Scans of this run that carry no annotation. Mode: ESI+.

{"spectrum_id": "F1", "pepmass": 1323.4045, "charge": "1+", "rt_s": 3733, "mz_values": [281.077, 325.063, 341.074, 342.108, 342.920, 355.168, 356.038, 357.160, 371.160, 372.151, 429.095, 430.135, 431.139, 432.042, 446.159, 503.254, 504.300, 505.213, 506.322, 1039.970, 1260.859, 1262.340], "intensity_values": [21, 11, 34, 13, 12, 39, 34, 16, 13, 12, 48, 39, 39, 12, 14, 26, 13, 16, 9, 8, 15, 100]}

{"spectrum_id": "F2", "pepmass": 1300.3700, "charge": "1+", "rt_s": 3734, "mz_values": [1265.269], "intensity_values": [100]}

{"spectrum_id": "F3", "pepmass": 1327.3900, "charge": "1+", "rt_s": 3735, "mz_values": [281.038, 283.105, 326.929, 340.963, 342.040, 355.121, 356.071, 357.192, 371.284, 429.078, 431.113, 432.042, 447.260, 503.234, 504.186, 505.147, 506.194, 1040.448, 1042.481, 1262.603, 1264.094, 1265.357], "intensity_values": [8, 7, 8, 11, 9, 12, 14, 16, 7, 7, 11, 11, 9, 13, 12, 16, 15, 8, 7, 21, 100, 10]}

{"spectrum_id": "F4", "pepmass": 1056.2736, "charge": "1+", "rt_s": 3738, "mz_values": [249.087, 250.920, 267.021, 281.134, 299.086, 307.058, 325.045, 327.101, 341.015, 355.075, 371.164, 373.108, 415.054, 428.077, 429.078, 445.184, 503.141, 504.169, 519.175, 595.179, 667.282], "intensity_values": [5, 17, 45, 20, 2, 2, 23, 2, 52, 91, 100, 3, 4, 3, 28, 70, 20, 2, 17, 3, 6]}

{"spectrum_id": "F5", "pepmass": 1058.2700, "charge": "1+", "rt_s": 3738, "mz_values": [251.115, 267.052, 269.016, 281.089, 282.995, 325.041, 341.032, 342.031, 343.083, 355.057, 356.075, 357.129, 371.045, 372.104, 373.141, 429.153, 430.149, 431.155, 445.264, 446.292, 447.148, 519.229], "intensity_values": [14, 38, 24, 33, 15, 15, 60, 14, 25, 100, 57, 54, 70, 27, 52, 47, 36, 34, 63, 38, 71, 20]}

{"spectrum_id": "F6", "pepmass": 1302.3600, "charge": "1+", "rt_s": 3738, "mz_values": [1267.254], "intensity_values": [100]}

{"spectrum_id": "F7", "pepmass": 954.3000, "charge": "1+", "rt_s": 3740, "mz_values": [156.961, 163.061, 237.079, 238.079, 239.076, 262.898, 274.333, 365.105, 388.829, 400.892, 403.489, 540.564, 627.976, 672.185, 833.900], "intensity_values": [4, 5, 100, 28, 18, 4, 4, 4, 5, 4, 4, 4, 4, 5, 4]}

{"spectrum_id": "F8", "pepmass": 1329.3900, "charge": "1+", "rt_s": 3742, "mz_values": [354.986, 356.149, 358.440, 359.247, 359.953, 371.058, 415.274, 419.011, 429.124, 431.037, 432.042, 433.214, 451.185, 503.230, 505.126, 506.265, 581.226, 822.182, 1042.620, 1216.100, 1265.525, 1266.354], "intensity_values": [33, 36, 72, 21, 26, 19, 23, 40, 66, 54, 34, 32, 21, 42, 35, 33, 23, 23, 22, 34, 95, 100]}

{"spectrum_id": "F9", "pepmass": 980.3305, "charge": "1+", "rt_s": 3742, "mz_values": [221.257, 236.995, 281.035, 325.087, 341.019, 355.085, 429.107, 503.087, 627.411, 651.215, 673.451, 681.327, 697.516, 801.215, 808.295, 835.737, 863.869, 903.380, 920.885, 936.944, 962.151, 963.166], "intensity_values": [8, 11, 44, 12, 30, 10, 69, 44, 8, 11, 10, 9, 18, 12, 7, 13, 13, 100, 12, 8, 15, 27]}

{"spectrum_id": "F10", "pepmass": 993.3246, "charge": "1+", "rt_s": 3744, "mz_values": [355.399, 441.163, 493.459, 593.502, 603.552, 627.648, 784.692, 786.231, 811.893, 829.841, 831.004, 876.135, 905.900, 911.897, 913.406, 934.656, 947.400, 956.793, 964.908, 975.113, 975.744, 976.688], "intensity_values": [18, 25, 26, 19, 34, 36, 34, 18, 70, 40, 17, 18, 20, 35, 57, 49, 16, 29, 18, 40, 100, 56]}

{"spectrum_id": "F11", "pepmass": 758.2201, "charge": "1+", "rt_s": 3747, "mz_values": [147.066, 149.045, 167.055, 184.073, 221.084, 223.064, 225.043, 239.095, 281.051, 285.010, 299.062, 326.966, 341.018, 344.977, 355.070, 359.029, 367.322, 400.985, 415.037, 429.089, 475.004, 503.107], "intensity_values": [6, 70, 15, 47, 46, 4, 32, 20, 80, 14, 100, 7, 51, 23, 45, 76, 3, 4, 57, 17, 7, 4]}

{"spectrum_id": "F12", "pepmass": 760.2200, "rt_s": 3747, "mz_values": [149.045, 184.073, 221.084, 225.043, 239.095, 281.052, 282.052, 283.049, 299.062, 300.063, 301.059, 341.018, 343.016, 355.070, 356.071, 357.068, 359.029, 360.030, 361.026, 415.037, 416.037, 417.035], "intensity_values": [13, 100, 8, 5, 4, 13, 5, 6, 15, 7, 8, 6, 5, 7, 4, 6, 8, 4, 8, 6, 5, 9]}

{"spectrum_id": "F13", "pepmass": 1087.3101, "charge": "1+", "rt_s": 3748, "mz_values": [281.154, 342.032, 343.132, 355.113, 356.135, 371.189, 372.289, 373.176, 429.164, 430.279, 446.237, 447.264, 503.272, 578.455, 881.892, 899.544, 999.953, 1026.794, 1038.262, 1050.647, 1052.218, 1068.930], "intensity_values": [32, 22, 21, 100, 51, 48, 40, 33, 43, 18, 16, 17, 21, 17, 18, 16, 17, 17, 69, 14, 57, 47]}

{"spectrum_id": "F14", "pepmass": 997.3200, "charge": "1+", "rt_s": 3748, "mz_values": [371.442, 389.257, 415.202, 417.165, 446.097, 711.399, 810.844, 813.815, 814.833, 834.778, 835.826, 867.069, 874.295, 899.641, 904.989, 921.056, 937.806, 938.453, 939.585, 948.416, 979.026, 981.329], "intensity_values": [8, 16, 13, 9, 6, 6, 9, 27, 14, 7, 100, 8, 6, 6, 12, 7, 8, 9, 14, 17, 23, 8]}

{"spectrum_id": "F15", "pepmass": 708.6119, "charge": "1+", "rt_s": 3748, "mz_values": [128.058, 146.966, 153.125, 154.040, 184.073, 185.078, 186.077, 196.984, 281.324, 335.330, 439.204, 454.202, 459.913, 495.265, 551.328, 607.392, 663.453, 695.577], "intensity_values": [3, 3, 3, 3, 40, 7, 7, 3, 2, 3, 6, 3, 3, 76, 100, 48, 11, 3]}

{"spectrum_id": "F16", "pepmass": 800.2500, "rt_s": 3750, "mz_values": [183.978, 184.969, 658.656, 659.690, 676.591, 740.743, 741.656, 756.578, 757.596, 781.702, 782.711], "intensity_values": [100, 6, 8, 62, 3, 6, 3, 5, 5, 18, 11]}

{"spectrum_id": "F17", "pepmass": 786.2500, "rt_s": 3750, "mz_values": [184.000, 185.081, 280.994, 429.187, 502.984, 601.600, 602.623, 643.713, 644.681, 645.698, 667.112, 725.506, 726.569, 727.667, 767.719, 768.902], "intensity_values": [100, 4, 2, 3, 4, 5, 4, 4, 20, 9, 4, 6, 45, 14, 10, 7]}

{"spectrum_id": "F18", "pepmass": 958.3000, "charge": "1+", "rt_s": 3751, "mz_values": [165.089, 170.004, 193.988, 197.219, 217.801, 237.079, 238.079, 239.076, 266.110, 359.209, 374.077, 385.826, 470.010, 580.806, 594.209, 643.924, 721.372, 818.606, 842.840, 901.460, 902.469], "intensity_values": [21, 16, 20, 17, 20, 100, 40, 85, 17, 17, 17, 18, 18, 21, 20, 17, 24, 19, 17, 97, 73]}

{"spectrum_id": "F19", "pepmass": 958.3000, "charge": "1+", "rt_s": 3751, "mz_values": [237.153, 238.042, 239.021, 901.544, 902.625, 907.305, 909.224], "intensity_values": [4, 3, 4, 9, 6, 3, 100]}

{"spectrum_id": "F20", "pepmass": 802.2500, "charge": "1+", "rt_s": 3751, "mz_values": [184.027, 184.966, 186.054, 355.083, 371.103, 414.447, 429.157, 442.397, 639.789, 659.656, 660.688, 661.632, 677.611, 678.700, 679.569, 742.670, 743.740, 758.579, 759.580, 760.589, 783.862, 784.888], "intensity_values": [100, 8, 3, 9, 7, 3, 3, 2, 3, 4, 43, 26, 3, 6, 8, 5, 4, 5, 59, 4, 9, 6]}

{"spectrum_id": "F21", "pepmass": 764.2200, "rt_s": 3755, "mz_values": [149.045, 151.041, 184.073, 185.077, 223.081, 282.052, 283.048, 284.050, 285.046, 301.059, 302.059, 303.057, 344.015, 357.067, 358.068, 359.066, 361.026, 362.027, 363.024, 417.036, 419.032, 433.086], "intensity_values": [5, 3, 100, 14, 3, 3, 7, 3, 3, 8, 4, 3, 3, 4, 3, 3, 4, 3, 4, 3, 5, 3]}

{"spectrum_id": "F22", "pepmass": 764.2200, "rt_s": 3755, "mz_values": [184.008, 184.991, 281.027, 282.009, 283.020, 283.995, 285.007, 285.983, 343.008, 359.033, 431.064, 432.092, 433.086, 434.105, 435.055, 505.183, 506.160, 507.120, 508.105, 509.102, 623.674, 747.113], "intensity_values": [100, 19, 21, 24, 55, 30, 30, 9, 9, 9, 23, 25, 32, 10, 10, 21, 33, 73, 37, 34, 9, 10]}

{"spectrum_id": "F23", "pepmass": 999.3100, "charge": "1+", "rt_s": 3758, "mz_values": [281.132, 341.074, 343.166, 355.217, 356.175, 357.094, 371.195, 372.080, 374.133, 390.413, 429.079, 431.151, 445.218, 447.208, 448.213, 579.501, 836.675, 837.742, 923.748, 925.868, 937.673, 982.090], "intensity_values": [52, 41, 39, 62, 49, 100, 97, 98, 31, 29, 45, 56, 45, 81, 78, 43, 79, 93, 28, 51, 31, 61]}

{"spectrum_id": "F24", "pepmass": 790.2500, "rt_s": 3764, "mz_values": [184.002, 184.980, 185.978, 605.594, 649.540, 747.506, 771.786, 772.790], "intensity_values": [100, 22, 5, 7, 3, 3, 13, 4]}

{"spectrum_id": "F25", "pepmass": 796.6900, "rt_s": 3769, "mz_values": [184.022, 264.273, 265.242, 266.229, 369.407, 603.727, 604.712, 614.791, 615.729, 616.668, 617.672, 618.689, 632.728, 633.706, 634.707, 655.645, 736.631, 737.622, 753.635, 796.681], "intensity_values": [4, 47, 37, 6, 2, 4, 2, 22, 100, 54, 15, 8, 6, 30, 17, 2, 3, 9, 2, 2]}

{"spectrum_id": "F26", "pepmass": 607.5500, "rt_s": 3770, "mz_values": [135.054, 149.062, 151.093, 247.232, 248.219, 249.245, 265.259, 266.234, 267.219, 268.234, 269.223, 321.342, 322.270, 323.205, 341.305, 342.306, 343.358, 495.354, 532.567, 533.553, 551.347, 589.598], "intensity_values": [12, 10, 9, 21, 25, 10, 100, 99, 54, 41, 10, 17, 25, 14, 14, 23, 8, 8, 19, 11, 65, 21]}

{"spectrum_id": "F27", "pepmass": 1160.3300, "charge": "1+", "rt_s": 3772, "mz_values": [266.975, 281.047, 324.931, 341.040, 355.001, 356.103, 371.103, 429.049, 429.893, 445.130, 503.114, 519.212, 577.104, 651.008, 873.204, 1095.424, 1102.071, 1110.277, 1111.242, 1125.263, 1142.007, 1143.055], "intensity_values": [10, 20, 5, 16, 72, 3, 7, 73, 3, 9, 22, 3, 12, 8, 3, 4, 3, 13, 100, 32, 5, 4]}

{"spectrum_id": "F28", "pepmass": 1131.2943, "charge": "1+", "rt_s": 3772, "mz_values": [251.013, 267.031, 281.126, 325.163, 341.077, 342.060, 343.116, 355.058, 356.117, 357.132, 371.070, 372.174, 373.141, 429.077, 430.205, 431.191, 445.156, 446.201, 447.257, 503.190, 504.122, 519.121], "intensity_values": [17, 33, 53, 16, 66, 22, 31, 89, 50, 56, 100, 48, 44, 63, 56, 34, 52, 36, 42, 16, 15, 23]}

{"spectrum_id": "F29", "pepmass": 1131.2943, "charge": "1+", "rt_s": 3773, "mz_values": [250.883, 266.928, 267.904, 281.055, 282.086, 324.913, 325.992, 340.936, 341.961, 355.024, 356.000, 371.110, 372.096, 429.021, 430.048, 445.090, 446.025, 503.115, 504.242, 519.174, 520.030, 1113.625], "intensity_values": [8, 29, 14, 39, 11, 22, 7, 56, 30, 100, 46, 89, 46, 75, 42, 84, 69, 19, 16, 10, 17, 9]}

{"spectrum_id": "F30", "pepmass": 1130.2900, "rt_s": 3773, "mz_values": [249.014, 250.938, 265.066, 266.940, 269.004, 281.028, 325.007, 327.001, 341.017, 355.073, 357.209, 371.063, 371.893, 415.135, 429.124, 430.090, 445.140, 503.151, 519.145, 593.331, 968.863, 1112.193], "intensity_values": [3, 15, 4, 32, 3, 29, 17, 8, 59, 100, 3, 96, 3, 7, 78, 5, 95, 18, 26, 4, 3, 8]}

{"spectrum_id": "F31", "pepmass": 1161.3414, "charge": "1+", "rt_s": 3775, "mz_values": [267.071, 280.925, 281.988, 341.083, 342.113, 343.119, 355.093, 356.204, 357.073, 429.197, 430.283, 431.218, 445.179, 446.304, 503.179, 504.216, 505.211, 1097.314, 1111.759, 1113.205, 1126.830, 1127.451], "intensity_values": [4, 8, 5, 9, 5, 4, 30, 15, 16, 18, 19, 16, 4, 5, 8, 8, 6, 5, 11, 100, 10, 30]}

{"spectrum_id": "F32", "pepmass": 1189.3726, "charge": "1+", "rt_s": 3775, "mz_values": [281.071, 283.040, 341.002, 343.066, 355.136, 356.086, 357.104, 371.108, 429.107, 430.177, 431.137, 445.237, 446.294, 447.305, 503.131, 504.209, 505.175, 1097.181, 1113.284, 1126.547, 1127.434, 1172.394], "intensity_values": [17, 8, 41, 13, 100, 40, 28, 16, 85, 68, 45, 15, 9, 15, 40, 15, 17, 19, 64, 10, 55, 14]}

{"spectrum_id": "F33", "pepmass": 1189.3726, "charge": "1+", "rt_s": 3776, "mz_values": [266.954, 281.109, 281.985, 325.035, 341.042, 342.016, 355.183, 356.145, 371.257, 429.051, 430.083, 445.118, 446.256, 503.156, 504.228, 577.235, 578.322, 651.318, 1095.264, 1096.233, 1112.172, 1126.383], "intensity_values": [9, 22, 6, 11, 22, 18, 68, 31, 10, 100, 68, 19, 6, 31, 22, 5, 7, 6, 5, 9, 65, 38]}

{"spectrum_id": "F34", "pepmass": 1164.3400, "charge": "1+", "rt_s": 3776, "mz_values": [280.959, 282.070, 341.039, 342.031, 355.052, 356.113, 357.057, 358.086, 371.074, 429.082, 430.126, 431.087, 432.201, 433.209, 504.215, 505.165, 877.212, 1099.173, 1113.972, 1115.250, 1128.638, 1129.458], "intensity_values": [7, 4, 6, 5, 10, 12, 18, 5, 4, 17, 19, 32, 9, 5, 6, 8, 4, 5, 19, 100, 8, 33]}

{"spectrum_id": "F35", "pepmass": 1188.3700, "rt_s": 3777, "mz_values": [266.964, 280.925, 285.207, 294.971, 299.106, 324.958, 341.019, 355.023, 371.210, 415.171, 429.061, 445.175, 503.091, 519.154, 577.165, 650.467, 651.229, 799.381, 1109.822, 1111.182, 1125.223, 1170.154], "intensity_values": [5, 38, 3, 3, 4, 8, 26, 100, 6, 4, 100, 17, 57, 4, 14, 3, 4, 5, 6, 59, 26, 3]}

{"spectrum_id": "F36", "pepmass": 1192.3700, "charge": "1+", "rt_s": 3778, "mz_values": [281.036, 281.939, 283.081, 342.226, 343.039, 354.987, 356.127, 357.126, 358.141, 429.138, 430.211, 431.201, 432.105, 432.991, 446.915, 448.251, 504.236, 505.139, 506.975, 521.047, 1115.364, 1129.299], "intensity_values": [28, 25, 19, 31, 41, 53, 45, 55, 26, 43, 60, 100, 57, 21, 22, 18, 34, 40, 20, 19, 88, 56]}

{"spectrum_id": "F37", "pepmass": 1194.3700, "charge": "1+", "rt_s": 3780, "mz_values": [266.965, 268.958, 281.000, 283.072, 341.990, 343.032, 355.069, 356.084, 357.115, 358.113, 359.029, 429.119, 430.161, 431.074, 432.065, 433.193, 506.108, 507.053, 1116.253, 1117.257, 1131.324, 1176.179], "intensity_values": [30, 23, 18, 22, 21, 21, 20, 26, 87, 47, 25, 52, 18, 100, 43, 47, 20, 25, 25, 94, 85, 26]}

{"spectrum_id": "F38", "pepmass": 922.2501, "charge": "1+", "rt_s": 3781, "mz_values": [206.979, 237.003, 266.901, 281.035, 311.020, 340.934, 355.021, 371.068, 385.096, 429.037, 445.053, 459.129, 503.137, 519.209, 533.101, 607.131, 836.737, 890.317], "intensity_values": [8, 100, 3, 5, 16, 6, 11, 13, 5, 11, 9, 6, 4, 5, 5, 8, 2, 2]}

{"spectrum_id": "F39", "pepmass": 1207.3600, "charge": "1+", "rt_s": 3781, "mz_values": [310.277, 340.304, 830.022, 832.359, 835.227, 836.852, 838.948, 890.684, 908.459, 921.495, 957.156, 1048.003, 1099.845, 1147.701, 1175.347, 1189.502, 1207.363], "intensity_values": [3, 13, 11, 26, 16, 11, 14, 3, 4, 16, 13, 2, 4, 15, 11, 11, 100]}

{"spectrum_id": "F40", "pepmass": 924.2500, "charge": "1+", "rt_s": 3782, "mz_values": [223.064, 237.079, 238.079, 239.075, 311.099, 355.071, 670.612], "intensity_values": [4, 100, 24, 20, 5, 3, 3]}

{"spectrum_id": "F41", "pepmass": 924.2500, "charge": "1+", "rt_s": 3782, "mz_values": [207.049, 237.042, 238.004, 239.039, 311.091, 312.133, 313.072, 340.879, 342.038, 355.073, 371.076, 373.147, 385.215, 387.175, 429.132, 430.137, 431.121, 445.251, 447.223, 459.152, 461.240, 609.192], "intensity_values": [10, 100, 31, 30, 14, 4, 6, 4, 4, 6, 10, 6, 5, 4, 5, 4, 7, 5, 6, 4, 6, 7]}

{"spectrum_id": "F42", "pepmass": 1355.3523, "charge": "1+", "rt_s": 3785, "mz_values": [341.007, 415.024, 477.146, 503.128, 745.713, 942.081, 1096.089, 1183.960, 1293.398, 1338.178], "intensity_values": [30, 51, 40, 38, 36, 21, 14, 100, 40, 36]}

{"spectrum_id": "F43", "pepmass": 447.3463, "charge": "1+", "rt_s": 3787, "mz_values": [141.067, 149.071, 289.091, 289.745, 307.177, 431.147], "intensity_values": [79, 4, 100, 2, 29, 17]}

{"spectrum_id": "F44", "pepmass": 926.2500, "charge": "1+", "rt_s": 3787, "mz_values": [207.058, 237.018, 238.094, 239.007, 240.081, 311.169, 312.145, 313.170, 355.066, 357.128, 372.306, 386.198, 387.123, 429.217, 431.119, 433.058, 445.325, 461.211, 535.254, 609.199, 866.713, 908.844], "intensity_values": [11, 100, 61, 68, 18, 9, 9, 23, 12, 11, 8, 7, 9, 7, 13, 6, 7, 11, 7, 11, 15, 7]}

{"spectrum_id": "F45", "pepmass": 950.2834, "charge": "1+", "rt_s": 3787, "mz_values": [238.006, 356.115, 575.722, 577.412, 578.352, 591.505, 605.032, 631.670, 666.579, 711.843, 769.218, 777.729, 805.703, 832.620, 855.453, 870.444, 890.630, 891.992, 893.824, 923.168, 932.977, 933.921], "intensity_values": [18, 17, 16, 17, 21, 35, 19, 28, 19, 23, 19, 18, 21, 69, 17, 24, 22, 95, 18, 21, 100, 54]}

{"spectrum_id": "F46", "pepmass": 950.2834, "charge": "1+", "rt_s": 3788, "mz_values": [237.226, 320.150, 371.125, 389.349, 445.170, 500.539, 589.558, 601.720, 609.369, 627.860, 704.500, 711.437, 810.641, 822.678, 837.033, 838.618, 839.803, 873.397, 890.754, 914.789, 932.000, 932.942], "intensity_values": [11, 11, 13, 23, 15, 13, 34, 19, 12, 12, 18, 12, 88, 23, 12, 13, 15, 25, 16, 14, 100, 51]}

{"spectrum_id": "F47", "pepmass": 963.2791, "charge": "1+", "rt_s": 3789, "mz_values": [576.547, 602.710, 662.537, 663.703, 680.613, 704.843, 739.729, 797.917, 800.008, 811.175, 838.035, 844.749, 879.998, 903.590, 904.522, 927.996, 929.000, 930.746, 944.508, 945.225, 945.986, 946.953], "intensity_values": [15, 11, 10, 12, 22, 11, 12, 15, 16, 14, 10, 17, 13, 19, 14, 27, 11, 12, 16, 68, 100, 20]}

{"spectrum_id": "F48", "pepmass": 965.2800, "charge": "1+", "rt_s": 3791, "mz_values": [233.114, 473.412, 552.816, 675.552, 684.774, 686.452, 714.160, 729.116, 735.572, 736.719, 807.825, 824.620, 837.759, 849.789, 880.885, 901.730, 906.756, 907.624, 917.730, 928.638, 933.733, 947.779], "intensity_values": [19, 20, 24, 20, 18, 20, 25, 20, 22, 18, 22, 33, 18, 35, 26, 26, 22, 27, 19, 18, 58, 100]}

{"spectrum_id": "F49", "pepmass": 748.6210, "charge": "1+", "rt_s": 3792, "mz_values": [184.025, 364.272, 385.277, 607.613, 730.670], "intensity_values": [100, 18, 7, 10, 5]}

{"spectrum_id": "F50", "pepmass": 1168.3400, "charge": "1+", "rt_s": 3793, "mz_values": [1119.382, 1133.728], "intensity_values": [100, 42]}

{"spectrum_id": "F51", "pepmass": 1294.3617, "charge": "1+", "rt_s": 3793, "mz_values": [417.062, 430.262, 584.776, 640.996, 668.325, 804.736, 836.755, 838.704, 885.044, 950.681, 987.806, 1022.743, 1080.258, 1120.907, 1139.186, 1150.842, 1234.934, 1235.773, 1251.851, 1260.560, 1265.026, 1277.319], "intensity_values": [38, 45, 33, 40, 27, 62, 52, 67, 36, 36, 30, 29, 33, 51, 30, 37, 26, 32, 39, 26, 81, 100]}

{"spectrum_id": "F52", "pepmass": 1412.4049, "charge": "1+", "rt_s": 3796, "mz_values": [356.977, 446.295, 812.506, 848.690, 895.552, 926.941, 1022.853, 1049.194, 1111.256, 1131.438, 1151.113, 1167.023, 1211.247, 1272.232, 1289.469, 1338.473, 1353.365, 1367.406, 1395.498], "intensity_values": [24, 16, 86, 18, 13, 65, 47, 46, 66, 36, 45, 28, 20, 44, 45, 57, 24, 100, 33]}

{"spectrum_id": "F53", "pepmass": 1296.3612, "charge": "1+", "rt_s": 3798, "mz_values": [538.221, 587.863, 737.532, 813.866, 872.826, 921.827, 1003.909, 1055.324, 1074.336, 1179.303, 1181.245, 1218.090, 1237.294, 1238.161, 1241.372, 1242.196, 1261.697, 1262.476, 1279.238, 1280.310, 1280.940, 1288.331], "intensity_values": [23, 16, 22, 25, 15, 17, 17, 17, 16, 24, 18, 16, 66, 19, 25, 22, 16, 34, 100, 48, 16, 32]}

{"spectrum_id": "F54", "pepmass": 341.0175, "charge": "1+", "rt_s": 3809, "mz_values": [91.058, 324.987, 341.018], "intensity_values": [3, 77, 100]}

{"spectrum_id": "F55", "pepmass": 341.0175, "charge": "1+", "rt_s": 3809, "mz_values": [73.105, 95.049, 113.147, 137.131, 149.127, 181.092, 209.210, 211.132, 225.227, 253.194, 267.284, 280.220, 281.185, 285.347, 295.207, 297.274, 299.241, 312.343, 323.289, 324.974, 326.020, 326.852], "intensity_values": [3, 5, 3, 5, 4, 3, 3, 5, 2, 3, 8, 5, 24, 10, 7, 3, 7, 3, 23, 100, 38, 4]}

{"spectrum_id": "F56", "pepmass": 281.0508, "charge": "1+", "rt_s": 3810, "mz_values": [121.058, 123.119, 141.116, 143.138, 151.111, 165.111, 167.204, 169.033, 187.095, 194.190, 203.168, 204.110, 207.110, 221.099, 223.206, 224.211, 225.149, 235.152, 245.264, 253.214, 263.140, 264.136], "intensity_values": [7, 8, 10, 5, 10, 5, 8, 6, 6, 9, 7, 6, 12, 16, 21, 6, 14, 28, 35, 22, 100, 8]}

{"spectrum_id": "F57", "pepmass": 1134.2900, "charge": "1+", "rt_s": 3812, "mz_values": [266.871, 269.008, 281.031, 341.012, 342.105, 343.055, 355.062, 356.076, 357.094, 358.072, 371.066, 372.155, 373.157, 374.170, 429.143, 430.146, 431.120, 445.235, 446.120, 447.074, 448.196, 505.245], "intensity_values": [36, 27, 32, 47, 33, 47, 100, 68, 91, 25, 73, 65, 78, 27, 37, 33, 63, 52, 60, 86, 36, 30]}

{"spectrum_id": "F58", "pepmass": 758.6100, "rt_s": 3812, "mz_values": [184.034, 281.007, 339.303, 340.937, 364.268, 367.314, 369.359, 390.282, 392.274, 393.019, 395.357, 420.316, 421.098, 429.097, 503.085, 617.602, 699.522, 740.628, 741.647], "intensity_values": [12, 11, 7, 2, 44, 27, 4, 16, 100, 5, 17, 36, 3, 7, 13, 10, 5, 30, 4]}

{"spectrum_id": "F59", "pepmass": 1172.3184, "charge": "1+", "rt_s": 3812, "mz_values": [369.160, 429.258, 756.626, 778.995, 785.248, 833.097, 836.797, 850.959, 866.096, 871.001, 906.626, 966.349, 1031.931, 1086.024, 1088.238, 1092.148, 1110.925, 1112.895, 1113.911, 1138.264, 1155.180, 1156.139], "intensity_values": [15, 13, 14, 14, 11, 25, 11, 17, 12, 11, 29, 16, 14, 15, 11, 13, 16, 16, 27, 28, 100, 52]}

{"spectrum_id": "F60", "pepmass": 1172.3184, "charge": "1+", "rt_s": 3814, "mz_values": [355.085, 505.187, 563.011, 795.553, 802.616, 809.678, 814.820, 832.827, 836.742, 838.099, 849.469, 919.745, 941.144, 1045.620, 1051.818, 1094.866, 1098.144, 1108.960, 1112.931, 1136.132, 1153.956, 1154.970], "intensity_values": [19, 13, 13, 15, 13, 20, 13, 14, 14, 18, 16, 18, 13, 12, 20, 13, 18, 16, 14, 26, 100, 63]}

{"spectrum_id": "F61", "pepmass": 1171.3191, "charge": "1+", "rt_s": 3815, "mz_values": [732.681, 777.702, 786.210, 800.871, 817.656, 836.798, 837.745, 839.136, 890.264, 924.124, 994.257, 1006.428, 1008.144, 1030.875, 1094.712, 1111.162, 1114.017, 1125.354, 1126.004, 1153.171, 1154.425, 1171.310], "intensity_values": [23, 28, 14, 35, 15, 37, 16, 15, 14, 20, 14, 16, 31, 26, 20, 29, 19, 44, 24, 100, 36, 76]}

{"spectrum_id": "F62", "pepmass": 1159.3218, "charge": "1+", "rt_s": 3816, "mz_values": [250.895, 252.083, 281.033, 325.003, 341.152, 341.974, 355.044, 356.146, 371.168, 372.162, 429.152, 430.297, 445.203, 446.199, 503.311, 504.269, 670.720, 997.907, 1059.651, 1115.244, 1140.971, 1141.692], "intensity_values": [26, 19, 42, 32, 57, 23, 100, 70, 48, 44, 99, 54, 84, 54, 46, 25, 20, 27, 27, 20, 29, 20]}

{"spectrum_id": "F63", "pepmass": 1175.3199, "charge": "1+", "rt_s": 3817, "mz_values": [274.141, 311.213, 341.150, 355.021, 415.131, 429.050, 548.418, 549.373, 578.182, 620.538, 682.529, 811.914, 859.691, 929.934, 943.188, 955.459, 1004.145, 1012.965, 1042.197, 1140.173, 1157.063, 1158.372], "intensity_values": [60, 56, 60, 58, 79, 39, 35, 99, 35, 35, 35, 100, 94, 38, 47, 56, 46, 67, 37, 45, 69, 86]}

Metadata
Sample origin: Mus musculus
Instrument: LTQ Orbitrap Velos
Sample: method: lipidomics LC-MS/MS positive mode, LTQ Orbitrap Velos; material: lung; time: 4 days; treatment: mock infection (PBS)
Data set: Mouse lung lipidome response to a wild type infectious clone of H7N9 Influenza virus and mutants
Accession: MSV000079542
